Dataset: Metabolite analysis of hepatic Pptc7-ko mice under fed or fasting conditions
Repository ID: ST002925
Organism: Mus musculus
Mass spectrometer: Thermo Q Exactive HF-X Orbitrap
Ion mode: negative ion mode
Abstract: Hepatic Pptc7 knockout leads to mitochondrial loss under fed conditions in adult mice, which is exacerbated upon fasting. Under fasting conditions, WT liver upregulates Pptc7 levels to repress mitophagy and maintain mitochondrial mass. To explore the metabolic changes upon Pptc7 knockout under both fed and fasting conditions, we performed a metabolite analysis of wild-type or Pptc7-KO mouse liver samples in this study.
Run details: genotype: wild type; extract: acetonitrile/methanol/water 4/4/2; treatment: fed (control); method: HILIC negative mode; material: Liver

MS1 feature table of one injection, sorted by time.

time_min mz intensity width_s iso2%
0.35 678.980 6.7e5 2 -
0.39 244.908 3.4e6 5 100
0.39 248.902 9.9e5 3 -
0.39 481.035 7.6e5 3 -
0.39 120.037 6.8e5 22 -
0.40 285.117 3.4e6 2 -
0.40 417.023 1.2e6 2 -
0.40 91.029 1.0e6 15 -
0.40 317.139 9.1e5 2 -
0.40 423.294 6.4e5 4 -
0.41 421.227 1.2e6 2 -
0.41 395.263 1.1e6 4 -
0.41 409.278 1.0e6 4 -
0.41 353.010 8.8e5 2 -
0.42 328.072 3.2e6 3 -
0.42 379.216 1.3e6 2 -
0.42 496.282 9.1e5 2 -
0.42 423.054 8.7e5 2 -
0.43 238.072 2.2e6 4 -
0.43 365.237 1.6e6 2 -
0.43 551.306 1.5e6 2 -
0.43 220.083 9.8e5 3 -
0.43 288.997 6.5e5 2 -
0.44 493.336 5.3e6 2 -
0.44 350.126 4.6e6 2 -
0.44 347.151 4.5e6 2 -
0.44 96.959 4.4e6 2 -
0.44 244.897 4.3e6 29 -
0.44 491.321 3.2e6 2 -
0.44 323.190 3.0e6 2 -
0.44 328.054 2.8e6 2 -
0.44 229.054 2.5e6 2 -
0.44 461.274 2.1e6 2 -
0.44 365.034 1.4e6 3 -
0.44 116.934 1.3e6 32 -
0.44 277.021 1.3e6 2 -
0.44 231.033 6.8e5 3 -
0.44 365.141 6.5e5 2 -
0.45 479.284 4.4e6 4 -
0.45 312.077 3.3e6 4 -
